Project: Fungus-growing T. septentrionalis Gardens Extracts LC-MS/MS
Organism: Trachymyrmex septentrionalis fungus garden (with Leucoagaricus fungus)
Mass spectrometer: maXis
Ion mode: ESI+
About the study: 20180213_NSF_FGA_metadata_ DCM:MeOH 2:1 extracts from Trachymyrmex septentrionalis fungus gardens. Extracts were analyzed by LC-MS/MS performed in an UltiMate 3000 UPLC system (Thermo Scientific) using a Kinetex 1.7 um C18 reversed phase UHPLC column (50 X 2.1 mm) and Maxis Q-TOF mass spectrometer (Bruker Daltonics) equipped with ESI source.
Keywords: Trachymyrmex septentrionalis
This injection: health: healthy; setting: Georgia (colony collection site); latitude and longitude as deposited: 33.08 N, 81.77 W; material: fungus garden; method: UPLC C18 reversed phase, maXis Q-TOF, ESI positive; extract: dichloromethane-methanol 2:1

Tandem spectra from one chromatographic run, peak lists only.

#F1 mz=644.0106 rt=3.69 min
peak_mz | Intensity
--- | ---
250.9115 | 8
262.0578 | 13
289.9473 | 8
331.9452 | 8
429.9705 | 10
433.9844 | 11
441.9820 | 10
463.9807 | 8
472.7413 | 9
474.0509 | 8
510.9421 | 9
518.0089 | 10
519.9756 | 11
538.0241 | 13
561.9996 | 20
602.0194 | 73
602.0907 | 9
603.0296 | 15
619.9807 | 17
639.9420 | 7
641.0095 | 10
644.0096 | 100

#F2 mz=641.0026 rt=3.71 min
peak_mz | Intensity
--- | ---
147.0628 | 17
235.0965 | 15
336.7436 | 11
446.7284 | 12
452.7600 | 11
457.9985 | 25
460.9900 | 19
498.2550 | 16
518.0048 | 15
540.0035 | 30
548.9509 | 11
554.7067 | 15
556.9030 | 12
581.2192 | 10
582.0355 | 24
599.1329 | 15
602.0249 | 100
603.0358 | 18
603.1885 | 11
610.5132 | 11
619.9564 | 15
641.0076 | 39

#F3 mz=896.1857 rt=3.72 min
peak_mz | Intensity
--- | ---
275.1599 | 100
276.1596 | 11
277.1537 | 6
277.1725 | 8
393.9650 | 7
407.3028 | 8
430.8157 | 5
540.3993 | 9
581.8286 | 5
583.0363 | 8
621.6619 | 5
622.0063 | 5
630.0868 | 7
644.0157 | 72
645.0157 | 17
661.0110 | 8
680.8416 | 6
698.9243 | 9
772.9705 | 5
776.7573 | 6
805.8442 | 5
854.9179 | 6

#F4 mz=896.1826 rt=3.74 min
peak_mz | Intensity
--- | ---
214.8936 | 12
214.9167 | 10
242.9533 | 12
275.1613 | 96
276.1438 | 12
277.1153 | 8
277.1760 | 100
278.1824 | 31
366.0186 | 8
460.2158 | 10
467.3441 | 6
516.9030 | 8
536.6375 | 7
541.3046 | 8
618.0471 | 9
638.7417 | 7
644.0154 | 57
645.0154 | 10
646.0341 | 10
723.9348 | 8
731.6603 | 12
776.9718 | 7

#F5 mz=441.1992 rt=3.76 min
peak_mz | Intensity
--- | ---
117.0363 | 7
145.0334 | 27
177.0522 | 100
178.0524 | 19
198.9723 | 10
202.1111 | 10
229.0349 | 9
257.9502 | 11
272.1632 | 11
278.8641 | 11
279.1534 | 6
288.1990 | 9
294.0509 | 15
302.7889 | 8
317.1682 | 11
320.9559 | 8
327.2185 | 9
359.2542 | 10
378.9570 | 9

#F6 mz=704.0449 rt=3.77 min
peak_mz | Intensity
--- | ---
278.9020 | 15
297.0165 | 11
305.1326 | 8
358.7631 | 5
366.0549 | 6
380.8683 | 10
390.9711 | 12
445.1996 | 8
454.8265 | 11
466.7071 | 13
475.8588 | 9
487.1568 | 12
582.0099 | 9
602.0099 | 8
622.0397 | 15
644.0103 | 100
644.9694 | 10
645.0124 | 7
645.6971 | 7
670.1466 | 15
678.0082 | 6

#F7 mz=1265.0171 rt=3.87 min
peak_mz | Intensity
--- | ---
140.0672 | 8
267.1147 | 7
285.9367 | 11
365.0073 | 6
392.2677 | 9
505.1125 | 6
568.6710 | 7
594.6270 | 6
606.1322 | 8
613.8909 | 8
643.1415 | 9
643.9152 | 6
644.0121 | 100
645.0105 | 25
670.4704 | 7
737.6934 | 6
829.5162 | 8
859.7054 | 8
863.6943 | 13
880.9871 | 9
930.6036 | 9
1067.6057 | 9

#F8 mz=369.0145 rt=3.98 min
peak_mz | Intensity
--- | ---
100.9690 | 45
115.0769 | 100
118.9563 | 79
176.0632 | 98
178.9776 | 32
278.1486 | 69
300.9820 | 76
308.1388 | 81
317.9913 | 55
331.9453 | 44
355.9605 | 40
359.2629 | 46
366.3741 | 50

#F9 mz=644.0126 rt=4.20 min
peak_mz | Intensity
--- | ---
133.0861 | 54
136.9180 | 26
160.9919 | 16
191.9571 | 25
222.1550 | 37
250.9973 | 26
339.1013 | 17
393.9722 | 23
455.9959 | 25
471.9429 | 37
498.9840 | 20
530.8437 | 17
542.0091 | 26
543.0385 | 27
546.2579 | 24
562.0010 | 45
577.0468 | 28
602.0300 | 100
602.0993 | 24
604.0342 | 18
618.2493 | 29
639.9761 | 25

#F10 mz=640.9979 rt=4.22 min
peak_mz | Intensity
--- | ---
124.0788 | 12
133.1057 | 17
136.0738 | 14
146.0916 | 24
204.9708 | 12
247.9890 | 15
278.0082 | 20
280.9793 | 23
300.1764 | 17
438.7536 | 13
492.1718 | 15
512.9506 | 15
539.9941 | 12
541.9883 | 14
554.7487 | 14
596.8482 | 14
599.9249 | 12
602.0004 | 100
602.1219 | 17
603.0316 | 20
604.0390 | 12
640.9946 | 27

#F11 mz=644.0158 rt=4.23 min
peak_mz | Intensity
--- | ---
142.0150 | 17
213.9537 | 23
230.9928 | 13
240.8478 | 16
251.0564 | 16
279.9563 | 16
350.8876 | 13
388.9719 | 16
452.9683 | 13
500.0002 | 13
510.9225 | 18
525.0291 | 15
537.0888 | 15
538.0022 | 13
541.9924 | 30
580.9375 | 17
582.0389 | 21
589.5974 | 16
602.0129 | 100
603.0267 | 16
619.9764 | 15
644.0112 | 67

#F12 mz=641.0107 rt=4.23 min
peak_mz | Intensity
--- | ---
164.9268 | 16
198.9429 | 18
269.9993 | 11
282.8405 | 8
292.9613 | 13
371.9776 | 15
450.1650 | 11
450.6994 | 14
516.9147 | 11
534.0119 | 8
540.0142 | 15
562.0214 | 12
567.3386 | 11
582.0157 | 13
600.8584 | 8
601.8774 | 13
602.0124 | 100
602.0678 | 13
603.0224 | 49
619.8625 | 9
622.0175 | 8
628.1705 | 12

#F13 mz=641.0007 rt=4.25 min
peak_mz | Intensity
--- | ---
133.0835 | 8
137.0040 | 9
251.1296 | 10
268.1021 | 7
326.9716 | 8
383.9218 | 7
396.7765 | 7
474.7959 | 7
517.9871 | 10
519.9893 | 7
535.0942 | 8
538.9946 | 7
540.0029 | 7
550.6924 | 11
562.0032 | 11
576.9711 | 7
582.0115 | 8
582.7936 | 9
602.0191 | 100
603.0314 | 14
621.0442 | 8
639.3055 | 8

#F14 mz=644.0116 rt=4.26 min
peak_mz | Intensity
--- | ---
154.0209 | 21
219.0685 | 12
226.1177 | 15
257.0588 | 14
299.8751 | 16
310.0716 | 23
354.8873 | 14
384.1266 | 13
413.9541 | 20
462.7225 | 16
488.1411 | 16
488.7554 | 18
493.3101 | 14
502.0018 | 20
518.0028 | 46
542.0101 | 13
579.1486 | 13
582.0318 | 26
597.9705 | 14
602.0363 | 57
641.0137 | 15
644.0131 | 100

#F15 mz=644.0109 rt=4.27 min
peak_mz | Intensity
--- | ---
140.0639 | 19
202.8309 | 14
215.1405 | 14
221.0821 | 15
245.8742 | 14
254.1072 | 15
289.9984 | 14
318.9513 | 11
338.9922 | 14
360.9104 | 11
414.8767 | 16
449.1910 | 12
518.0016 | 12
518.0485 | 15
559.2963 | 22
582.0189 | 14
597.2281 | 12
602.0215 | 100
602.0689 | 29
603.0125 | 15
619.9655 | 12
644.0201 | 54

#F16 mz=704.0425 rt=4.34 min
peak_mz | Intensity
--- | ---
228.9206 | 10
233.9534 | 14
299.0444 | 10
320.9978 | 20
414.1146 | 12
423.8763 | 14
436.8030 | 17
477.0790 | 14
502.7895 | 12
514.7057 | 12
517.9644 | 18
548.8871 | 12
561.0302 | 15
602.0236 | 12
604.7053 | 11
639.9913 | 12
643.3106 | 12
644.0114 | 100
645.0074 | 17
657.8344 | 11
663.8557 | 12
678.9726 | 13

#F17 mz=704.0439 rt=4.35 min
peak_mz | Intensity
--- | ---
165.0293 | 10
220.0990 | 13
340.9669 | 10
376.9311 | 13
432.9081 | 12
436.9700 | 10
466.8474 | 12
469.0780 | 13
516.8575 | 8
540.0446 | 14
571.0217 | 8
582.0220 | 17
602.0327 | 29
603.0387 | 12
604.0366 | 8
621.0012 | 9
622.0549 | 10
640.9861 | 8
644.0025 | 100
646.0031 | 17
659.9975 | 9
666.4049 | 8

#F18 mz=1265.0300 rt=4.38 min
peak_mz | Intensity
--- | ---
216.9259 | 11
365.1125 | 9
385.2148 | 9
515.0967 | 11
563.9028 | 9
576.8671 | 10
628.0271 | 14
644.0120 | 100
644.0920 | 12
646.0068 | 17
646.6203 | 8
647.3481 | 7
658.2944 | 9
727.6869 | 12
764.4417 | 8
820.9349 | 7
863.8699 | 7
896.1069 | 12
954.0381 | 8
1028.2675 | 11
1041.7517 | 13
1163.2400 | 8

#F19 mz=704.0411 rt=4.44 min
peak_mz | Intensity
--- | ---
133.0811 | 12
144.0718 | 22
177.1246 | 22
180.0132 | 12
211.1447 | 10
232.1278 | 19
337.8075 | 13
350.9003 | 12
394.7730 | 13
510.8951 | 13
534.6243 | 16
537.0014 | 13
538.0177 | 12
578.1721 | 12
593.0151 | 11
602.0071 | 19
644.0054 | 100
645.0049 | 24
645.0860 | 19
657.9528 | 13
665.1698 | 14
678.9899 | 18

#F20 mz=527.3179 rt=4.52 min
peak_mz | Intensity
--- | ---
102.0648 | 18
117.0879 | 15
131.0640 | 18
133.0878 | 100
134.0896 | 17
146.0930 | 36
164.1026 | 18
177.1117 | 21
185.0976 | 11
188.1107 | 18
199.1202 | 16
221.1433 | 17
232.1394 | 12
245.1443 | 15
256.8956 | 11
300.8724 | 13
354.8730 | 13
387.1297 | 18
419.4596 | 13
450.2546 | 14
458.3158 | 12
527.3209 | 13

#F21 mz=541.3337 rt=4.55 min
peak_mz | Intensity
--- | ---
102.0648 | 14
106.0846 | 15
117.0998 | 14
133.0863 | 100
152.0595 | 12
159.0999 | 11
164.0978 | 12
168.0895 | 12
175.0984 | 10
195.1183 | 12
218.1013 | 15
221.1394 | 15
221.1608 | 11
333.8486 | 14
353.2259 | 11
375.2141 | 11
415.1614 | 11
433.1809 | 11
437.2214 | 12
451.4857 | 11
481.5122 | 12
527.6113 | 13

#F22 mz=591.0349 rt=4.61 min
peak_mz | Intensity
--- | ---
102.0643 | 14
124.0798 | 28
133.0866 | 100
134.0897 | 13
160.0398 | 14
177.1069 | 13
178.8866 | 13
218.0981 | 11
221.1440 | 15
232.1419 | 12
243.1200 | 12
262.1265 | 15
265.1046 | 13
298.0990 | 17
321.0784 | 16
403.7054 | 12
426.2289 | 11
437.2461 | 11
446.7755 | 15
479.2370 | 19
507.2768 | 15
588.0544 | 11

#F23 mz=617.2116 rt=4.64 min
peak_mz | Intensity
--- | ---
115.0738 | 19
124.0782 | 17
133.0865 | 100
146.0918 | 25
155.0999 | 15
161.1167 | 16
175.0952 | 12
177.1085 | 65
178.1189 | 17
244.9294 | 11
283.1964 | 14
312.8405 | 15
323.2169 | 14
437.2399 | 17
438.2409 | 11
467.0410 | 14
475.0608 | 14
475.9898 | 13
482.2765 | 17
492.3876 | 11
540.0112 | 23
557.9767 | 11

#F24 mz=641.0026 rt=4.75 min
peak_mz | Intensity
--- | ---
132.0749 | 20
168.8616 | 16
177.1149 | 18
259.0183 | 20
264.0479 | 21
326.1738 | 16
353.9593 | 23
419.0602 | 12
435.9884 | 18
443.1839 | 13
485.8912 | 15
518.0309 | 12
540.0131 | 27
561.9879 | 12
582.0157 | 14
582.0499 | 15
583.0447 | 18
601.9317 | 14
602.0353 | 100
602.9816 | 13
603.0252 | 28
640.9962 | 21

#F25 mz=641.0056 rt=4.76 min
peak_mz | Intensity
--- | ---
125.0578 | 11
136.9291 | 23
215.1820 | 17
219.1310 | 13
271.0840 | 17
309.2008 | 11
369.3478 | 14
374.9073 | 13
385.2245 | 10
445.4386 | 9
455.9875 | 11
512.9161 | 12
514.9561 | 9
537.9846 | 10
582.0244 | 21
582.9409 | 13
602.0172 | 100
602.1683 | 11
603.0182 | 11
607.3869 | 14
615.9508 | 12
641.0018 | 39

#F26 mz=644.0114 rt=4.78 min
peak_mz | Intensity
--- | ---
108.0000 | 11
125.9870 | 17
188.9130 | 11
192.9637 | 11
261.1230 | 12
288.0121 | 11
301.0176 | 15
314.1031 | 12
330.0578 | 17
331.9596 | 18
366.1926 | 15
368.9795 | 13
409.1335 | 11
413.9681 | 11
496.7854 | 11
538.0063 | 12
542.0286 | 12
561.9698 | 12
585.1317 | 13
602.0201 | 100
640.9842 | 12
644.0098 | 86

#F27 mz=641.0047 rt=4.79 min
peak_mz | Intensity
--- | ---
95.0864 | 9
124.0774 | 11
270.0027 | 12
317.9938 | 15
334.8360 | 12
397.1744 | 12
422.8122 | 8
455.9986 | 16
485.0256 | 11
505.8410 | 7
517.9968 | 7
521.9878 | 11
540.0176 | 17
569.3314 | 9
582.0535 | 9
601.5830 | 13
602.0270 | 100
602.9696 | 11
603.0271 | 32
625.8101 | 10
638.0038 | 10
641.0122 | 35

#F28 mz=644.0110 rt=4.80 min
peak_mz | Intensity
--- | ---
135.0863 | 8
166.0840 | 13
208.9643 | 14
212.9142 | 7
300.7635 | 10
313.0016 | 6
393.9702 | 9
435.9907 | 10
454.5128 | 8
457.0147 | 7
484.9883 | 10
536.7974 | 9
537.9965 | 11
542.0051 | 9
573.5238 | 11
582.0162 | 12
583.1072 | 9
598.9691 | 7
602.0254 | 55
639.9448 | 11
641.0168 | 11
644.0102 | 100

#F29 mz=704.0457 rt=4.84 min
peak_mz | Intensity
--- | ---
144.1058 | 15
254.1544 | 10
307.2010 | 13
319.1240 | 13
353.0237 | 12
398.9227 | 11
435.0663 | 12
440.8035 | 10
455.0599 | 14
459.0561 | 10
477.3545 | 16
525.0315 | 10
540.0081 | 11
561.4696 | 10
582.0152 | 10
587.9587 | 13
590.9622 | 11
602.0597 | 13
604.0602 | 11
643.9683 | 10
644.0157 | 100
645.0231 | 17

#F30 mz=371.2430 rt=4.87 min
peak_mz | Intensity
--- | ---
139.1081 | 14
152.8932 | 11
191.0268 | 15
217.0488 | 11
240.1349 | 13
251.9694 | 20
267.2674 | 18
269.9682 | 11
270.9755 | 25
279.9825 | 13
296.8181 | 15
297.9949 | 19
300.9754 | 15
301.0837 | 20
313.9476 | 10
329.1859 | 17
331.0022 | 11
331.9579 | 10
335.9492 | 13
338.9420 | 12
345.2067 | 17
371.2405 | 100

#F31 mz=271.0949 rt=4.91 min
peak_mz | Intensity
--- | ---
106.0892 | 8
114.0890 | 12
116.0661 | 13
129.0713 | 10
154.8938 | 10
195.1308 | 10
201.0121 | 9
207.0559 | 8
227.0442 | 9
231.0797 | 8
240.0823 | 6
240.2325 | 100
241.2333 | 22
254.2274 | 10
255.2627 | 16
256.2566 | 6
269.0359 | 7

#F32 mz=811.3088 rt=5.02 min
peak_mz | Intensity
--- | ---
191.0337 | 11
256.9961 | 15
259.8839 | 11
316.1620 | 13
327.6786 | 10
376.7859 | 14
393.1898 | 14
409.1747 | 11
425.1309 | 100
426.1404 | 32
427.1374 | 28
443.1286 | 14
474.9728 | 17
506.9840 | 11
507.0378 | 19
571.0257 | 14
610.9421 | 15
641.5158 | 15
651.1083 | 13
696.9542 | 12
718.7813 | 10
730.9423 | 12

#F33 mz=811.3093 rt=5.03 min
peak_mz | Intensity
--- | ---
136.9125 | 16
152.9356 | 19
259.0834 | 14
263.0353 | 16
283.0905 | 11
393.1449 | 14
408.9791 | 10
409.1526 | 16
414.1463 | 13
423.1895 | 13
425.1318 | 100
426.1334 | 16
442.8845 | 15
453.8848 | 11
567.2916 | 11
590.6647 | 16
622.0161 | 28
631.3517 | 19
644.0114 | 12
697.9518 | 16
705.9719 | 10
713.9625 | 25

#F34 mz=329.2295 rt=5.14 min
peak_mz | Intensity
--- | ---
119.0844 | 16
155.0492 | 15
165.9719 | 12
183.1304 | 18
191.1093 | 9
208.8736 | 11
221.0916 | 16
222.8009 | 6
232.9410 | 11
235.0928 | 9
329.2328 | 100

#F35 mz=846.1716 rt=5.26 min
peak_mz | Intensity
--- | ---
185.1394 | 5
216.0199 | 4
217.0455 | 4
225.1459 | 20
226.1480 | 5
362.7923 | 4
381.0983 | 4
408.4662 | 4
500.2242 | 5
622.1078 | 4
643.9326 | 8
644.0130 | 100
645.0185 | 17

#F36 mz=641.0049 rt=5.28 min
peak_mz | Intensity
--- | ---
97.9988 | 26
225.1512 | 24
226.9247 | 25
232.0134 | 25
284.0499 | 30
287.1214 | 25
325.1097 | 22
330.0320 | 36
375.0104 | 32
379.0267 | 35
394.2726 | 20
407.8592 | 21
425.2412 | 28
434.8016 | 26
477.9783 | 32
494.6013 | 25
564.9801 | 28
602.0212 | 100
602.9980 | 22
603.0480 | 38
622.0495 | 29
641.0093 | 54

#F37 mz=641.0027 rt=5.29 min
peak_mz | Intensity
--- | ---
177.1150 | 16
265.9164 | 17
298.9920 | 13
342.8216 | 9
357.2020 | 14
415.9659 | 12
422.9946 | 15
439.1272 | 11
477.9872 | 11
534.8231 | 9
537.9532 | 10
538.0099 | 11
541.1300 | 11
562.0120 | 10
570.9556 | 17
577.0745 | 10
587.2050 | 16
601.4579 | 12
602.0169 | 100
603.0322 | 23
620.9925 | 9
641.0044 | 11

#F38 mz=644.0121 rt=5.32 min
peak_mz | Intensity
--- | ---
124.1095 | 14
177.0230 | 21
186.1086 | 13
201.0142 | 13
220.9279 | 13
233.0063 | 12
279.1649 | 12
287.1558 | 17
300.9785 | 15
311.8959 | 15
326.9815 | 13
351.9715 | 14
381.0585 | 14
518.0208 | 16
542.0060 | 12
561.9996 | 17
582.0231 | 20
601.0898 | 17
602.0228 | 100
604.0376 | 22
609.8618 | 12
644.0073 | 39

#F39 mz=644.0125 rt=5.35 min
peak_mz | Intensity
--- | ---
112.0842 | 17
112.9985 | 12
116.9201 | 16
162.9124 | 15
254.9276 | 14
330.8264 | 17
350.1882 | 17
352.9488 | 15
371.9699 | 13
408.9818 | 16
423.3307 | 13
499.8230 | 15
518.0017 | 16
527.6809 | 22
540.0003 | 13
582.0621 | 26
597.9432 | 15
602.0209 | 97
603.0275 | 18
621.9691 | 16
639.9658 | 24
644.0076 | 100

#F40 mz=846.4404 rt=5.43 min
peak_mz | Intensity
--- | ---
102.0491 | 8
119.0850 | 34
135.0781 | 32
136.0830 | 10
155.0857 | 7
221.0310 | 6
281.1441 | 18
310.8379 | 5
404.0192 | 5
406.1448 | 7
415.2127 | 20
416.1893 | 6
416.2111 | 5
429.2627 | 7
435.1800 | 5
437.1449 | 14
437.1907 | 100
437.2696 | 5
504.0757 | 5
584.0261 | 5
622.0227 | 10
653.4980 | 6

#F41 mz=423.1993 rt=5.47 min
peak_mz | Intensity
--- | ---
135.0128 | 6
179.0001 | 8
188.0512 | 8
208.0214 | 8
214.9138 | 6
313.1731 | 5
323.1355 | 4
323.2173 | 10
331.2097 | 11
333.2803 | 10
342.9359 | 7
367.1508 | 7
376.2166 | 4
423.1996 | 100

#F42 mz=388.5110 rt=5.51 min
peak_mz | Intensity
--- | ---
136.9230 | 76
149.0222 | 100
197.1405 | 100
220.8460 | 57
226.1482 | 46
256.9672 | 53
269.9384 | 72
277.8697 | 68
306.0616 | 32
310.8359 | 46

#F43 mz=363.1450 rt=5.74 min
peak_mz | Intensity
--- | ---
158.1133 | 9
238.2583 | 9
245.1245 | 9
248.0209 | 10
261.0861 | 6
296.1274 | 8
302.1897 | 9
304.1111 | 8
309.1896 | 8
317.1412 | 100
317.2350 | 7
318.1377 | 19
324.1724 | 11
335.1536 | 80
336.1583 | 36
337.1578 | 23
340.2033 | 8
341.1650 | 10
353.1676 | 21
354.1608 | 9
355.1416 | 10
359.2462 | 12

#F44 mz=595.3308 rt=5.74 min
peak_mz | Intensity
--- | ---
133.0838 | 8
297.0932 | 7
317.1446 | 97
318.1462 | 27
319.0242 | 6
327.1825 | 9
335.0234 | 9
335.0895 | 8
335.1497 | 100
336.1604 | 20
337.1671 | 9
353.1656 | 69
354.1629 | 11
355.1611 | 13
517.0321 | 11
537.6262 | 6
540.2662 | 9
547.9872 | 6
549.0793 | 8
595.3224 | 12

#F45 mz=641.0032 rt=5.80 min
peak_mz | Intensity
--- | ---
203.1032 | 20
232.0988 | 11
253.1998 | 17
271.1444 | 21
274.9299 | 16
277.0258 | 13
323.0421 | 14
418.0578 | 20
478.5055 | 16
483.1337 | 14
483.2947 | 14
491.0491 | 12
522.0172 | 17
574.2824 | 12
582.0208 | 15
594.0818 | 13
597.0146 | 13
598.1034 | 12
602.0208 | 100
602.1107 | 17
603.0391 | 18
619.9463 | 12

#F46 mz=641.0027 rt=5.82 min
peak_mz | Intensity
--- | ---
292.9912 | 9
455.1965 | 6
455.9871 | 7
469.8251 | 8
477.1218 | 7
477.3244 | 9
479.7831 | 7
521.1736 | 8
526.7515 | 7
533.0228 | 9
556.0162 | 7
564.2883 | 5
581.1787 | 9
582.0160 | 10
597.0599 | 8
601.7999 | 12
601.9738 | 5
602.0260 | 100
603.0255 | 6
625.2010 | 6
631.0065 | 11
640.9990 | 17

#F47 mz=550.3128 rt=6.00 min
peak_mz | Intensity
--- | ---
116.0697 | 100
129.0756 | 17
131.0830 | 8
195.9330 | 17
199.0348 | 16
272.8080 | 12
288.0518 | 10
298.9886 | 8
299.1765 | 14
308.8663 | 16
337.2628 | 18
371.1845 | 21
390.1682 | 9
419.1718 | 16
431.1199 | 5
439.1260 | 13
457.2163 | 7
467.0312 | 13
479.3239 | 18
484.3018 | 10
492.6841 | 7
493.9970 | 17

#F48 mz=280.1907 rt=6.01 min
peak_mz | Intensity
--- | ---
150.0910 | 6
152.1135 | 5
194.0867 | 6
195.0925 | 8
224.1333 | 100
225.1392 | 15

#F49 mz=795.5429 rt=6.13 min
peak_mz | Intensity
--- | ---
200.1179 | 54
200.8892 | 81
262.9245 | 56
279.0094 | 51
404.2104 | 65
461.2789 | 60
468.9871 | 75
475.2145 | 51
494.1061 | 50
520.9305 | 50
540.0089 | 69
549.1332 | 82
562.1795 | 72
607.0464 | 53
644.0073 | 65
691.9466 | 61
706.1466 | 50
711.9362 | 100
713.9188 | 58
730.9208 | 50
753.0437 | 53
793.3193 | 78

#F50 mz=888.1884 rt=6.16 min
peak_mz | Intensity
--- | ---
267.1581 | 100
268.0612 | 9
268.1602 | 14
270.1460 | 18
274.1140 | 8
291.2123 | 9
347.2048 | 10
358.1910 | 11
473.2149 | 12
498.8672 | 9
500.0348 | 12
544.0766 | 13
612.0579 | 10
643.9270 | 11
644.0149 | 66
645.0141 | 19
646.0209 | 10
664.9398 | 9
671.3651 | 9
705.3333 | 12
728.2898 | 9
730.0574 | 9

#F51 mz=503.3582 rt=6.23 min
peak_mz | Intensity
--- | ---
110.9657 | 10
159.0029 | 7
187.1423 | 9
206.1367 | 5
223.0323 | 9
240.8511 | 7
242.9516 | 6
250.1659 | 10
289.1225 | 4
291.9922 | 7
299.7945 | 3
361.0563 | 9
382.9572 | 6
387.1140 | 6
393.9995 | 11
402.1689 | 7
403.1627 | 5
463.1966 | 10
465.1037 | 8
482.2746 | 6
503.3531 | 100

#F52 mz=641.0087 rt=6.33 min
peak_mz | Intensity
--- | ---
190.9357 | 34
247.1535 | 32
257.2251 | 40
267.0066 | 47
268.1665 | 26
299.9862 | 32
328.8433 | 31
344.6873 | 43
391.9424 | 27
394.3439 | 32
435.1060 | 26
440.8243 | 32
520.0278 | 30
520.9001 | 28
530.9429 | 28
573.0261 | 33
582.0152 | 37
602.0293 | 100
603.0059 | 41
603.0587 | 32
616.0191 | 29
622.0714 | 27

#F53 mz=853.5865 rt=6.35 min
peak_mz | Intensity
--- | ---
117.0916 | 100
144.0221 | 88
185.0767 | 44
220.9916 | 45
240.1317 | 56
264.9294 | 33
279.2385 | 84
329.1209 | 56
338.2088 | 46
398.8239 | 36
464.9153 | 63
497.0882 | 36
532.2086 | 40
559.2294 | 45
575.5016 | 55
643.9680 | 45
658.6449 | 38
665.2873 | 56
687.3858 | 49
755.8518 | 47
794.0083 | 51
795.0164 | 41

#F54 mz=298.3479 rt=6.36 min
peak_mz | Intensity
--- | ---
142.0685 | 40
158.1910 | 58
168.8650 | 28
186.2276 | 68
187.2211 | 100
211.0669 | 23

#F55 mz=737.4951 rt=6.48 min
peak_mz | Intensity
--- | ---
171.1147 | 13
184.0691 | 12
207.1021 | 15
212.8524 | 16
263.2341 | 20
286.9883 | 11
288.1348 | 13
368.2941 | 11
380.2469 | 100
380.3015 | 10
407.3161 | 13
410.7626 | 16
490.1339 | 10
582.2908 | 9
599.5108 | 11
619.9351 | 15
620.3425 | 11
622.0411 | 10
641.2597 | 9
665.1898 | 11
687.6231 | 13
705.9760 | 10

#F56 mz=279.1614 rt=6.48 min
peak_mz | Intensity
--- | ---
149.0214 | 100
198.1228 | 8
201.0576 | 9
214.8587 | 9
222.8947 | 7
224.1288 | 5
230.0966 | 7
259.1740 | 5

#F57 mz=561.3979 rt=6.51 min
peak_mz | Intensity
--- | ---
117.0672 | 8
131.0389 | 12
159.1128 | 6
173.0797 | 5
189.0925 | 6
206.8955 | 6
266.9043 | 5
287.1395 | 6
316.0941 | 5
340.2186 | 5
397.1724 | 5
397.2076 | 9
411.2585 | 5
438.9641 | 5
467.2465 | 4
469.2290 | 8
472.0494 | 5
559.1893 | 7
561.3967 | 100

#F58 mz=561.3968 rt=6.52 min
peak_mz | Intensity
--- | ---
150.0600 | 11
201.1431 | 14
227.1198 | 10
270.1195 | 9
274.0618 | 13
313.2734 | 7
335.1037 | 7
339.1088 | 5
392.3000 | 11
422.6930 | 5
431.2249 | 9
506.3518 | 8
561.3990 | 100

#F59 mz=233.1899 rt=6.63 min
peak_mz | Intensity
--- | ---
107.0894 | 6
108.0910 | 5
108.9649 | 7
127.9391 | 5
132.0542 | 5
144.9557 | 6
146.1042 | 6
147.1207 | 13
161.0992 | 15
171.1294 | 5
173.0995 | 6
174.1026 | 5
175.1162 | 13
175.1671 | 5
186.1005 | 7
187.1157 | 12
201.1278 | 11
202.1386 | 7
203.1416 | 9
217.1656 | 100
218.1678 | 14
233.1875 | 84

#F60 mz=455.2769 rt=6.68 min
peak_mz | Intensity
--- | ---
116.0004 | 6
133.0678 | 8
135.1202 | 11
140.0816 | 9
141.0694 | 7
199.1007 | 11
218.1512 | 6
223.0865 | 7
242.2109 | 8
253.1108 | 9
273.1287 | 6
306.1752 | 7
331.1616 | 9
332.1722 | 9
339.1614 | 15
350.1215 | 7
375.1971 | 9
381.1215 | 5
411.2106 | 10
413.2646 | 6
414.2587 | 6
455.2786 | 100
